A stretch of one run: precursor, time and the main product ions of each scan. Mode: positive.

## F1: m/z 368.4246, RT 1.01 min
'95.081' '2'
'116.052' '2'
'165.009' '3'
'184.892' '2'
'200.239' '2'
'228.041' '2'
'233.122' '2'
'243.037' '3'
'282.290' '2'
'282.946' '3'
'297.158' '4'
'299.247' '2'
'301.211' '4'
'302.222' '3'
'324.324' '20'
'325.329' '3'
'326.323' '2'
'353.268' '2'
'358.660' '3'
'366.097' '2'
'366.227' '2'
'368.424' '100'

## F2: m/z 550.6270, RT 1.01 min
'186.088' '13'
'221.119' '15'
'226.949' '52'
'259.917' '13'
'270.980' '13'
'418.236' '13'
'465.249' '15'
'481.257' '41'
'482.257' '16'
'484.255' '15'
'492.531' '13'
'495.572' '14'
'508.526' '16'
'519.337' '14'
'547.350' '14'
'547.861' '18'
'548.350' '14'
'548.411' '14'
'548.500' '67'
'548.644' '13'
'548.966' '13'
'550.626' '100'

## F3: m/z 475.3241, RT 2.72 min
'190.119' '3'
'223.077' '3'
'244.127' '3'
'247.072' '3'
'255.117' '3'
'267.932' '4'
'274.154' '3'
'314.090' '5'
'330.077' '4'
'336.004' '4'
'349.091' '4'
'360.136' '3'
'386.105' '4'
'399.074' '4'
'405.674' '4'
'427.202' '3'
'437.231' '3'
'453.146' '4'
'459.212' '3'
'463.722' '3'
'473.121' '4'
'475.324' '100'

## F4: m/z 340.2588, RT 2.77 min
'141.112' '11'
'154.078' '12'
'182.163' '15'
'190.125' '17'
'199.184' '11'
'209.164' '16'
'210.149' '18'
'213.186' '11'
'215.138' '11'
'226.197' '12'
'230.102' '10'
'244.203' '16'
'268.219' '11'
'272.713' '13'
'276.732' '21'
'277.226' '19'
'281.139' '10'
'295.201' '10'
'309.212' '14'
'325.116' '11'
'331.265' '18'
'340.260' '100'

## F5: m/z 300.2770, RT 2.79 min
'138.089' '12'
'140.148' '14'
'147.019' '7'
'160.079' '9'
'162.975' '23'
'177.114' '7'
'184.149' '10'
'199.151' '8'
'201.052' '8'
'201.085' '7'
'209.153' '8'
'224.126' '13'
'225.052' '7'
'227.057' '8'
'238.227' '8'
'258.091' '8'
'260.212' '7'
'266.079' '7'
'270.705' '7'
'272.187' '8'
'275.192' '10'
'300.277' '100'

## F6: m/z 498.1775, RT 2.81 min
'136.042' '9'
'140.109' '8'
'194.128' '43'
'198.211' '8'
'198.971' '8'
'227.996' '8'
'239.060' '8'
'240.132' '34'
'241.143' '11'
'265.095' '8'
'282.183' '8'
'293.205' '8'
'295.086' '7'
'297.203' '16'
'305.108' '10'
'378.712' '8'
'450.197' '8'
'452.161' '8'
'488.207' '8'
'490.820' '8'
'496.177' '100'
'498.176' '73'

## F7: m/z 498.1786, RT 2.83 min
'150.096' '5'
'168.100' '6'
'194.130' '26'
'195.132' '6'
'198.979' '10'
'200.976' '7'
'212.138' '5'
'240.136' '13'
'241.138' '15'
'273.140' '5'
'297.206' '17'
'309.175' '7'
'337.191' '9'
'371.076' '5'
'383.091' '11'
'387.087' '5'
'387.737' '5'
'466.293' '5'
'475.769' '5'
'476.263' '6'
'496.181' '100'
'498.179' '79'

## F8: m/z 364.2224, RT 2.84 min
'105.069' '23'
'132.104' '26'
'137.045' '11'
'165.127' '11'
'190.122' '44'
'192.078' '11'
'215.132' '12'
'233.128' '100'
'234.128' '28'
'243.133' '11'
'245.071' '12'
'254.113' '11'
'255.069' '11'
'271.085' '11'
'281.165' '13'
'283.044' '12'
'301.206' '11'
'314.902' '14'
'318.178' '11'
'334.073' '12'
'335.104' '11'
'364.220' '22'

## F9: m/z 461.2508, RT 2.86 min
'156.001' '10'
'191.065' '9'
'200.152' '9'
'233.127' '8'
'273.088' '8'
'303.054' '11'
'329.069' '9'
'343.112' '8'
'346.208' '35'
'347.932' '9'
'371.203' '10'
'409.177' '9'
'418.758' '9'
'422.227' '9'
'423.184' '8'
'427.218' '12'
'434.239' '9'
'441.143' '8'
'453.714' '10'
'458.234' '8'
'459.235' '9'
'461.252' '100'

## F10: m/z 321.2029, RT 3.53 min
'109.102' '3'
'157.052' '3'
'157.097' '3'
'157.809' '3'
'162.971' '6'
'197.186' '3'
'228.851' '3'
'236.162' '3'
'240.983' '4'
'241.068' '3'
'245.084' '3'
'245.146' '4'
'260.987' '3'
'261.145' '7'
'277.125' '3'
'277.218' '3'
'283.191' '4'
'289.076' '4'
'300.793' '5'
'303.226' '4'
'304.230' '4'
'321.204' '100'

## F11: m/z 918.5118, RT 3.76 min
'180.094' '30'
'236.061' '29'
'255.194' '41'
'257.108' '27'
'310.209' '30'
'347.176' '32'
'366.222' '100'
'452.063' '29'
'482.130' '34'
'500.161' '29'
'502.255' '27'
'545.968' '35'
'677.976' '34'
'684.193' '32'
'718.888' '28'
'741.963' '30'
'748.913' '31'
'789.989' '31'
'790.353' '26'
'820.992' '34'
'825.389' '38'
'837.446' '27'

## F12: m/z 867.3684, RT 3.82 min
'209.036' '5'
'226.215' '5'
'244.012' '5'
'259.099' '7'
'327.925' '5'
'359.207' '5'
'379.156' '4'
'389.094' '5'
'430.709' '5'
'437.199' '7'
'453.165' '100'
'454.167' '30'
'455.171' '13'
'456.174' '8'
'464.803' '6'
'489.010' '5'
'595.237' '6'
'648.063' '5'
'656.149' '5'
'713.841' '6'
'809.647' '6'
'844.688' '5'

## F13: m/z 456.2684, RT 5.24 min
'119.086' '5'
'121.065' '5'
'133.084' '8'
'169.087' '5'
'173.135' '4'
'199.126' '5'
'209.128' '5'
'229.066' '4'
'254.136' '4'
'267.089' '4'
'277.221' '6'
'324.120' '5'
'368.161' '5'
'389.216' '8'
'389.653' '4'
'389.737' '5'
'445.781' '11'
'453.291' '22'
'453.794' '12'
'454.246' '4'
'454.295' '16'
'456.269' '100'

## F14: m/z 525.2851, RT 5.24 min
'181.131' '10'
'244.013' '9'
'394.223' '11'
'405.221' '10'
'407.223' '9'
'412.319' '10'
'421.244' '12'
'423.217' '17'
'434.251' '12'
'435.249' '11'
'436.251' '14'
'462.789' '10'
'484.238' '9'
'495.269' '12'
'496.251' '13'
'496.280' '9'
'507.270' '11'
'508.282' '15'
'522.310' '12'
'522.803' '9'
'523.163' '9'
'525.285' '100'

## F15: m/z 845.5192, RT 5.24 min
'162.052' '5'
'178.112' '5'
'226.958' '5'
'233.128' '4'
'328.228' '4'
'375.904' '5'
'378.997' '5'
'494.829' '6'
'514.198' '8'
'586.279' '5'
'597.376' '5'
'635.766' '6'
'692.244' '6'
'753.308' '7'
'758.852' '5'
'776.109' '5'
'805.186' '5'
'827.213' '6'
'842.273' '5'
'842.555' '6'
'842.648' '5'
'845.523' '100'

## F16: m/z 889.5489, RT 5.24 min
'273.134' '7'
'341.201' '6'
'434.166' '6'
'543.135' '7'
'573.740' '6'
'583.882' '6'
'653.960' '7'
'673.366' '6'
'689.565' '7'
'706.983' '8'
'711.812' '6'
'722.274' '6'
'740.737' '7'
'767.925' '7'
'803.826' '7'
'804.300' '8'
'816.692' '6'
'821.060' '6'
'826.767' '7'
'869.416' '8'
'884.599' '8'
'889.548' '100'

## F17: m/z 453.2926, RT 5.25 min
'113.079' '13'
'113.138' '15'
'134.096' '17'
'171.067' '13'
'186.091' '18'
'188.097' '13'
'199.120' '16'
'227.108' '21'
'254.136' '13'
'255.938' '13'
'277.217' '14'
'298.168' '14'
'342.198' '20'
'342.253' '12'
'357.155' '14'
'366.258' '13'
'405.706' '13'
'414.922' '14'
'445.277' '44'
'445.770' '14'
'446.793' '13'
'453.292' '100'

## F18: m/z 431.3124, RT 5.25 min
'145.061' '47'
'155.070' '46'
'165.095' '64'
'189.043' '50'
'214.126' '45'
'221.140' '48'
'251.231' '57'
'253.156' '47'
'277.221' '45'
'280.262' '88'
'293.141' '50'
'299.270' '61'
'304.184' '47'
'326.269' '94'
'328.279' '45'
'345.183' '46'
'351.140' '52'
'367.192' '45'
'385.843' '55'
'413.300' '100'
'414.298' '53'
'419.214' '48'

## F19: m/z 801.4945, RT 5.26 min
'162.022' '3'
'190.172' '4'
'209.192' '3'
'279.153' '3'
'403.025' '3'
'456.262' '3'
'482.318' '3'
'548.804' '4'
'581.830' '3'
'601.109' '3'
'614.316' '3'
'629.314' '3'
'643.271' '3'
'644.407' '3'
'651.957' '3'
'660.798' '4'
'685.579' '4'
'739.736' '3'
'763.041' '3'
'766.520' '3'
'799.536' '6'
'801.496' '100'

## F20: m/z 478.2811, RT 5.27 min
'121.066' '10'
'131.080' '13'
'177.032' '12'
'181.059' '9'
'190.128' '11'
'227.108' '10'
'232.139' '11'
'254.139' '10'
'273.124' '10'
'277.211' '9'
'304.199' '13'
'337.151' '9'
'411.245' '9'
'423.144' '9'
'434.253' '11'
'443.794' '10'
'456.113' '11'
'467.297' '19'
'467.780' '11'
'475.771' '9'
'476.765' '9'
'478.283' '100'

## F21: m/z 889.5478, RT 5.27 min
'233.198' '8'
'260.926' '8'
'296.908' '8'
'326.281' '7'
'345.198' '8'
'382.177' '7'
'448.928' '7'
'579.940' '7'
'610.308' '7'
'653.859' '8'
'778.157' '7'
'785.389' '8'
'798.048' '10'
'822.601' '7'
'843.343' '7'
'856.735' '7'
'861.875' '10'
'885.540' '7'
'885.605' '11'
'886.643' '12'
'887.599' '7'
'889.549' '100'

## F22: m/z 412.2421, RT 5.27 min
'144.946' '7'
'177.113' '7'
'184.882' '7'
'193.112' '7'
'196.091' '7'
'204.894' '9'
'209.123' '7'
'210.117' '7'
'227.111' '6'
'234.062' '7'
'243.094' '7'
'317.887' '6'
'346.201' '6'
'351.215' '6'
'364.269' '6'
'369.124' '7'
'371.160' '6'
'387.711' '7'
'393.193' '7'
'409.227' '9'
'409.749' '6'
'412.243' '100'

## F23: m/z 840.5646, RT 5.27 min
'121.062' '16'
'133.087' '19'
'161.093' '16'
'177.113' '45'
'189.089' '19'
'215.144' '16'
'233.204' '23'
'265.161' '20'
'269.116' '16'
'277.216' '41'
'489.826' '14'
'524.312' '16'
'585.109' '16'
'607.008' '17'
'613.665' '16'
'664.297' '14'
'773.501' '14'
'774.542' '18'
'783.819' '16'
'791.539' '16'
'799.156' '16'
'840.569' '100'

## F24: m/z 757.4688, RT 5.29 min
'136.086' '2'
'170.090' '2'
'227.958' '2'
'242.018' '2'
'258.137' '2'
'277.218' '2'
'350.887' '2'
'373.224' '2'
'455.323' '2'
'464.783' '2'
'507.290' '2'
'525.922' '2'
'545.067' '2'
'580.214' '2'
'656.259' '2'
'660.349' '2'
'677.303' '2'
'692.779' '2'
'753.527' '3'
'754.521' '3'
'755.527' '3'
'757.472' '100'

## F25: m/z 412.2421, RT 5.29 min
'85.996' '6'
'165.089' '9'
'177.111' '5'
'178.136' '5'
'191.021' '5'
'221.143' '6'
'233.185' '10'
'270.169' '6'
'277.931' '5'
'288.211' '5'
'304.161' '5'
'321.938' '5'
'345.190' '7'
'366.217' '5'
'366.342' '7'
'371.156' '7'
'378.100' '5'
'402.255' '6'
'409.233' '12'
'409.740' '13'
'410.739' '5'
'412.244' '100'

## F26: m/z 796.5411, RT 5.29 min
'115.081' '9'
'121.067' '6'
'133.084' '7'
'135.115' '8'
'158.961' '7'
'164.114' '8'
'207.151' '7'
'221.135' '6'
'231.036' '6'
'233.189' '31'
'234.187' '6'
'247.207' '6'
'260.226' '7'
'277.215' '10'
'429.242' '7'
'463.252' '7'
'489.007' '8'
'643.978' '9'
'760.400' '7'
'779.517' '12'
'780.518' '8'
'796.548' '100'

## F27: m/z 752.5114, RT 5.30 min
'122.065' '7'
'131.073' '7'
'133.085' '8'
'147.083' '8'
'161.124' '7'
'177.123' '7'
'233.193' '8'
'234.198' '12'
'277.218' '8'
'278.217' '21'
'303.141' '8'
'309.190' '7'
'407.179' '12'
'481.659' '9'
'508.201' '7'
'629.285' '7'
'705.594' '7'
'722.923' '8'
'723.640' '10'
'735.502' '13'
'745.214' '10'
'752.517' '100'

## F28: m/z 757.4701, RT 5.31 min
'147.079' '1'
'166.096' '1'
'221.134' '1'
'277.281' '1'
'347.165' '1'
'619.161' '1'
'646.612' '1'
'736.492' '1'
'753.525' '2'
'754.524' '2'
'755.534' '1'
'757.473' '100'

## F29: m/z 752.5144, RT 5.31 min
'133.086' '9'
'134.089' '6'
'147.079' '3'
'149.092' '3'
'163.116' '6'
'165.090' '4'
'171.072' '3'
'233.189' '14'
'234.186' '3'
'261.219' '3'
'275.210' '3'
'277.217' '9'
'278.217' '4'
'407.015' '4'
'517.757' '3'
'523.110' '3'
'585.808' '3'
'602.808' '4'
'645.367' '3'
'734.592' '3'
'735.494' '10'
'752.517' '100'

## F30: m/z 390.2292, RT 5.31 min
'150.027' '5'
'155.100' '7'
'175.052' '6'
'177.108' '7'
'185.952' '5'
'189.048' '5'
'208.908' '5'
'211.027' '6'
'233.201' '7'
'251.093' '5'
'256.859' '6'
'297.169' '6'
'301.148' '6'
'319.145' '7'
'324.088' '6'
'325.085' '5'
'364.094' '7'
'387.722' '13'
'388.222' '7'
'388.262' '10'
'388.719' '5'
'390.229' '100'

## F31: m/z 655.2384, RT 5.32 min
'407.187' '9'
'416.148' '10'
'435.735' '9'
'505.224' '12'
'509.206' '11'
'510.220' '9'
'523.259' '11'
'524.225' '22'
'525.226' '10'
'533.224' '14'
'534.231' '13'
'539.227' '17'
'540.235' '19'
'550.216' '12'
'551.232' '23'
'552.217' '10'
'553.208' '27'
'554.218' '11'
'555.206' '13'
'568.227' '48'
'569.240' '14'
'655.242' '100'

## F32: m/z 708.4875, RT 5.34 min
'121.068' '3'
'122.067' '3'
'133.085' '6'
'147.084' '3'
'148.087' '4'
'149.094' '5'
'165.090' '4'
'177.106' '3'
'214.127' '5'
'233.190' '15'
'234.192' '4'
'277.215' '16'
'278.222' '4'
'279.219' '5'
'353.224' '4'
'460.249' '3'
'485.285' '4'
'690.553' '4'
'691.460' '10'
'692.462' '7'
'693.485' '4'
'708.486' '100'

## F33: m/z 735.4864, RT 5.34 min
'100.033' '9'
'119.054' '10'
'131.070' '16'
'133.090' '19'
'147.080' '16'
'177.112' '42'
'177.173' '10'
'193.124' '9'
'233.190' '27'
'255.164' '9'
'277.221' '16'
'278.215' '10'
'321.243' '15'
'322.309' '9'
'441.274' '18'
'486.176' '10'
'585.400' '10'
'624.362' '12'
'670.411' '10'
'678.213' '11'
'732.424' '16'
'735.488' '100'

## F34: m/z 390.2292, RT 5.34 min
'133.082' '4'
'135.140' '6'
'149.024' '4'
'179.106' '4'
'184.114' '4'
'209.068' '4'
'222.141' '5'
'230.087' '4'
'237.132' '5'
'248.912' '5'
'259.113' '7'
'265.170' '4'
'268.079' '6'
'272.092' '4'
'321.120' '4'
'322.120' '4'
'353.231' '5'
'365.142' '5'
'365.732' '5'
'387.217' '11'
'387.720' '22'
'390.230' '100'

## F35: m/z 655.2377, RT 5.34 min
'491.204' '8'
'493.223' '9'
'496.243' '9'
'509.225' '7'
'521.220' '7'
'523.198' '25'
'524.196' '7'
'525.210' '9'
'533.222' '13'
'539.230' '23'
'540.227' '14'
'551.225' '11'
'552.219' '8'
'553.202' '10'
'568.228' '30'
'569.236' '29'
'578.206' '9'
'596.222' '8'
'612.263' '9'
'646.954' '7'
'653.216' '7'
'655.240' '100'

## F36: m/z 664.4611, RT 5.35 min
'121.060' '4'
'133.085' '5'
'134.073' '5'
'147.078' '4'
'148.090' '4'
'149.096' '6'
'156.200' '4'
'177.110' '7'
'177.129' '4'
'219.119' '5'
'233.189' '19'
'277.215' '17'
'278.217' '11'
'304.250' '5'
'321.245' '5'
'331.166' '4'
'371.157' '4'
'490.349' '4'
'535.313' '8'
'647.432' '15'
'648.441' '6'
'664.461' '100'

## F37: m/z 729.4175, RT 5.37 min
'158.966' '5'
'226.946' '5'
'284.851' '5'
'303.095' '6'
'304.136' '5'
'374.142' '5'
'395.275' '6'
'403.060' '6'
'460.907' '5'
'477.787' '5'
'556.068' '6'
'565.220' '8'
'587.692' '5'
'628.899' '6'
'665.297' '6'
'677.934' '6'
'685.392' '7'
'686.386' '6'
'687.231' '5'
'701.069' '5'
'707.348' '6'
'729.416' '100'

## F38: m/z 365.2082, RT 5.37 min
'116.030' '8'
'132.099' '8'
'144.066' '8'
'146.062' '10'
'150.068' '9'
'199.089' '13'
'207.056' '11'
'216.093' '8'
'218.102' '10'
'223.139' '9'
'243.118' '10'
'244.737' '8'
'255.144' '10'
'259.083' '12'
'267.141' '9'
'319.219' '8'
'321.177' '10'
'335.104' '9'
'353.119' '8'
'362.682' '9'
'363.164' '15'
'365.206' '100'

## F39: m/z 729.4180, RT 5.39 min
'137.044' '6'
'226.946' '6'
'272.933' '6'
'274.112' '6'
'310.170' '6'
'365.158' '7'
'377.109' '8'
'395.924' '7'
'437.307' '7'
'479.790' '6'
'504.259' '6'
'526.241' '8'
'534.266' '7'
'540.980' '6'
'543.260' '6'
'597.834' '6'
'625.709' '6'
'635.179' '6'
'663.354' '6'
'681.894' '6'
'685.400' '8'
'729.416' '100'

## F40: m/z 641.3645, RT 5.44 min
'115.087' '4'
'154.083' '4'
'159.114' '4'
'184.165' '4'
'189.069' '4'
'204.005' '4'
'233.191' '4'
'244.012' '4'
'303.972' '4'
'321.120' '7'
'422.173' '4'
'492.210' '4'
'514.183' '5'
'544.261' '4'
'548.821' '4'
'559.379' '4'
'575.198' '4'
'584.125' '4'
'595.125' '4'
'597.329' '7'
'616.917' '4'
'641.364' '100'

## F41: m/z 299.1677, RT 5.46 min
'130.046' '19'
'132.048' '9'
'135.075' '8'
'151.076' '8'
'162.973' '9'
'184.173' '8'
'192.188' '8'
'196.087' '10'
'204.094' '9'
'213.003' '9'
'213.067' '8'
'228.098' '8'
'231.026' '8'
'233.069' '10'
'258.276' '18'
'261.221' '9'
'266.068' '8'
'269.106' '7'
'277.094' '8'
'282.277' '8'
'297.138' '7'
'299.169' '100'

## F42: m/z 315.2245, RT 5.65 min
'91.054' '10'
'97.065' '18'
'108.092' '11'
'121.100' '22'
'135.117' '14'
'149.134' '13'
'153.088' '14'
'153.126' '17'
'179.107' '14'
'203.180' '46'
'204.182' '15'
'213.163' '19'
'221.190' '48'
'222.196' '15'
'231.172' '17'
'235.204' '14'
'242.045' '11'
'249.180' '28'
'281.210' '32'
'282.212' '16'
'313.212' '14'
'315.225' '100'

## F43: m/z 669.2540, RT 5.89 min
'296.997' '4'
'478.231' '3'
'490.204' '5'
'492.208' '7'
'510.225' '4'
'511.233' '4'
'519.200' '4'
'523.202' '5'
'524.190' '4'
'524.237' '7'
'539.229' '8'
'540.233' '5'
'551.231' '7'
'553.208' '8'
'554.214' '4'
'568.235' '10'
'569.234' '5'
'570.218' '4'
'595.221' '8'
'619.269' '4'
'667.235' '7'
'669.256' '100'

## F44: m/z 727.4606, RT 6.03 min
'226.951' '11'
'265.977' '10'
'293.197' '8'
'301.161' '7'
'313.268' '8'
'332.274' '8'
'337.102' '7'
'451.122' '9'
'453.870' '8'
'459.334' '7'
'473.310' '8'
'485.100' '8'
'573.853' '7'
'659.839' '10'
'667.396' '8'
'676.217' '8'
'718.842' '9'
'723.384' '9'
'724.461' '7'
'724.507' '9'
'725.441' '10'
'727.459' '100'

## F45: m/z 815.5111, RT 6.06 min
'134.999' '7'
'200.098' '7'
'257.075' '7'
'320.899' '11'
'391.193' '9'
'441.289' '7'
'478.273' '7'
'509.621' '8'
'541.770' '7'
'552.880' '8'
'616.062' '7'
'650.157' '8'
'677.833' '7'
'679.093' '7'
'705.833' '7'
'730.409' '10'
'741.380' '8'
'775.908' '8'
'777.427' '8'
'812.568' '16'
'813.528' '8'
'815.508' '100'

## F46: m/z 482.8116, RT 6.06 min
'165.091' '62'
'177.111' '58'
'217.136' '63'
'231.774' '51'
'280.184' '73'
'327.186' '61'
'342.197' '68'
'345.001' '61'
'354.811' '100'
'369.154' '51'
'372.154' '62'
'411.222' '72'
'415.805' '69'
'419.298' '52'
'428.473' '77'
'431.688' '51'
'442.138' '61'
'443.202' '62'
'451.245' '59'
'464.356' '51'
'474.784' '63'
'481.261' '90'

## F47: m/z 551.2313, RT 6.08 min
'133.087' '7'
'150.095' '6'
'171.054' '6'
'244.937' '6'
'282.900' '6'
'371.222' '6'
'435.203' '6'
'435.271' '6'
'452.278' '7'
'460.019' '6'
'464.233' '7'
'474.170' '6'
'477.225' '6'
'478.235' '7'
'485.281' '6'
'485.790' '8'
'494.206' '9'
'510.211' '6'
'521.250' '6'
'523.233' '8'
'537.509' '9'
'551.230' '100'

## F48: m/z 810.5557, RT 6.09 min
'133.089' '26'
'134.999' '22'
'211.134' '20'
'247.208' '21'
'265.170' '32'
'355.018' '25'
'389.252' '25'
'394.867' '27'
'398.244' '24'
'409.149' '24'
'460.091' '22'
'571.230' '23'
'587.335' '25'
'638.227' '28'
'646.262' '24'
'647.269' '35'
'667.233' '21'
'711.223' '22'
'733.054' '21'
'738.063' '25'
'806.796' '29'
'810.548' '100'

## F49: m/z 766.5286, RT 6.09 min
'139.074' '23'
'161.096' '21'
'178.112' '28'
'243.944' '27'
'247.204' '28'
'267.047' '25'
'291.232' '26'
'292.235' '24'
'301.137' '26'
'314.980' '28'
'328.903' '23'
'428.268' '30'
'457.670' '21'
'524.019' '21'
'639.701' '22'
'680.444' '22'
'684.682' '23'
'688.102' '22'
'749.523' '28'
'759.477' '22'
'763.447' '21'
'766.528' '100'

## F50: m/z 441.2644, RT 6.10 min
'127.145' '3'
'128.952' '3'
'144.077' '4'
'160.034' '3'
'178.125' '3'
'186.096' '3'
'219.153' '3'
'232.126' '3'
'243.154' '4'
'253.847' '3'
'284.143' '3'
'351.199' '3'
'360.064' '3'
'363.172' '3'
'378.238' '4'
'397.240' '3'
'420.658' '3'
'430.777' '4'
'438.244' '6'
'438.756' '3'
'439.262' '3'
'441.264' '100'

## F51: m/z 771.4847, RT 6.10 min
'172.065' '4'
'177.085' '4'
'190.133' '3'
'226.946' '4'
'226.967' '4'
'292.245' '5'
'303.137' '4'
'327.244' '5'
'352.876' '4'
'362.917' '4'
'371.161' '4'
'427.198' '3'
'441.307' '4'
'479.276' '5'
'524.297' '4'
'591.146' '4'
'697.268' '3'
'707.004' '4'
'747.132' '3'
'752.609' '4'
'768.535' '4'
'771.485' '100'

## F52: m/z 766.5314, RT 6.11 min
'163.115' '24'
'194.938' '17'
'196.132' '22'
'226.955' '18'
'227.180' '22'
'247.209' '26'
'289.248' '19'
'441.286' '20'
'461.240' '21'
'498.901' '17'
'536.213' '18'
'600.259' '18'
'610.877' '17'
'619.194' '18'
'651.295' '19'
'698.226' '22'
'698.799' '18'
'717.862' '21'
'750.492' '21'
'752.309' '18'
'760.980' '17'
'766.528' '100'

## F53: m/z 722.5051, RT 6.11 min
'131.069' '21'
'133.087' '21'
'197.084' '28'
'239.064' '22'
'247.211' '21'
'261.022' '20'
'291.154' '29'
'291.234' '32'
'301.141' '20'
'357.158' '24'
'376.135' '23'
'380.968' '21'
'466.874' '21'
'483.879' '24'
'505.234' '20'
'512.151' '23'
'515.557' '20'
'521.162' '25'
'604.622' '21'
'705.473' '21'
'712.859' '28'
'722.504' '100'

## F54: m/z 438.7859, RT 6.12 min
'61.890' '50'
'102.069' '47'
'127.153' '48'
'163.108' '36'
'188.053' '36'
'206.060' '43'
'288.143' '44'
'289.685' '56'
'359.200' '38'
'367.196' '55'
'367.711' '52'
'368.085' '37'
'371.230' '41'
'375.055' '43'
'378.130' '52'
'389.723' '40'
'399.687' '38'
'419.215' '37'
'430.772' '41'
'435.186' '43'
'435.244' '37'
'437.239' '100'

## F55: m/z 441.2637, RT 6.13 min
'121.102' '5'
'163.108' '4'
'185.133' '4'
'188.102' '4'
'199.092' '5'
'210.123' '7'
'221.140' '4'
'254.148' '6'
'275.108' '5'
'279.712' '5'
'287.346' '5'
'295.149' '6'
'354.928' '5'
'362.936' '5'
'365.158' '5'
'367.211' '9'
'367.714' '4'
'380.700' '5'
'430.276' '9'
'438.753' '6'
'439.291' '4'
'441.264' '100'

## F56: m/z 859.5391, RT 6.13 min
'106.073' '4'
'176.112' '4'
'226.952' '6'
'255.123' '5'
'259.949' '4'
'307.191' '3'
'313.142' '4'
'407.801' '4'
'605.258' '4'
'655.406' '3'
'680.864' '4'
'686.944' '4'
'727.466' '4'
'760.716' '3'
'772.288' '4'
'786.751' '4'
'806.519' '4'
'814.855' '4'
'855.575' '12'
'856.563' '4'
'857.695' '3'
'859.538' '100'

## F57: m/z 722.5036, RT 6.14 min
'131.071' '10'
'133.084' '16'
'145.104' '13'
'149.094' '22'
'163.110' '12'
'177.106' '11'
'181.965' '12'
'248.199' '11'
'249.179' '11'
'291.225' '12'
'331.170' '14'
'481.269' '11'
'523.327' '11'
'544.903' '11'
'545.842' '11'
'556.223' '13'
'590.198' '11'
'591.045' '11'
'701.537' '11'
'705.468' '12'
'719.778' '11'
'722.507' '100'

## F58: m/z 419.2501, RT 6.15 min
'133.084' '4'
'147.079' '4'
'152.059' '5'
'194.863' '4'
'217.080' '4'
'226.062' '5'
'233.070' '4'
'234.937' '4'
'273.127' '4'
'295.226' '5'
'331.177' '4'
'337.129' '5'
'345.701' '4'
'349.162' '4'
'362.194' '5'
'370.874' '4'
'373.888' '5'
'387.248' '4'
'391.714' '4'
'416.234' '9'
'416.751' '7'
'419.252' '100'

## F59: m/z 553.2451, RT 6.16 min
'156.075' '8'
'171.064' '9'
'201.820' '12'
'251.165' '7'
'313.738' '7'
'348.371' '7'
'406.304' '8'
'421.192' '7'
'422.231' '8'
'448.178' '8'
'451.175' '15'
'453.232' '19'
'465.191' '21'
'465.276' '8'
'466.193' '10'
'524.201' '8'
'525.257' '33'
'536.194' '13'
'551.227' '24'
'551.297' '8'
'551.354' '64'
'553.242' '100'

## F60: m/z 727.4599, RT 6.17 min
'103.053' '1'
'107.051' '1'
'118.969' '1'
'228.000' '1'
'254.946' '1'
'288.928' '1'
'293.219' '1'
'316.186' '1'
'334.988' '1'
'337.239' '1'
'357.182' '1'
'451.255' '1'
'521.190' '1'
'619.993' '1'
'634.773' '1'
'641.346' '1'
'643.705' '1'
'646.804' '1'
'723.508' '3'
'724.516' '1'
'725.587' '1'
'727.461' '100'

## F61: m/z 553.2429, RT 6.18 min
'152.072' '6'
'303.141' '6'
'303.169' '6'
'344.855' '8'
'362.187' '6'
'410.012' '6'
'423.177' '6'
'423.234' '7'
'451.168' '8'
'453.225' '9'
'465.204' '6'
'466.201' '9'
'480.214' '8'
'508.263' '6'
'514.266' '7'
'523.551' '8'
'526.258' '6'
'534.768' '7'
'549.831' '6'
'551.229' '13'
'551.358' '41'
'553.246' '100'

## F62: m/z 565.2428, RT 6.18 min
'150.090' '11'
'227.084' '9'
'271.086' '11'
'284.271' '12'
'369.148' '11'
'401.169' '10'
'451.175' '9'
'475.216' '9'
'478.275' '10'
'481.833' '9'
'486.085' '10'
'494.250' '13'
'519.224' '9'
'521.220' '62'
'522.228' '17'
'524.226' '14'
'536.247' '25'
'537.238' '12'
'548.244' '11'
'550.228' '38'
'551.223' '14'
'565.246' '100'

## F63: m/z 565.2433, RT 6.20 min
'317.192' '2'
'343.024' '2'
'354.150' '2'
'449.236' '3'
'464.225' '3'
'474.214' '3'
'493.221' '5'
'505.225' '2'
'507.207' '3'
'508.083' '2'
'508.204' '4'
'521.219' '8'
'522.223' '6'
'533.714' '2'
'536.232' '5'
'537.245' '3'
'538.249' '2'
'547.236' '5'
'550.219' '22'
'551.221' '8'
'562.408' '4'
'565.245' '100'

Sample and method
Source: Cyanobacteria
MS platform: maXis
Preparation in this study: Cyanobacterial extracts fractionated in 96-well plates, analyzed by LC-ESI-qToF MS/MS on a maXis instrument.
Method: LC-ESI-qToF MS/MS, maXis
Study: Cyanobacteria
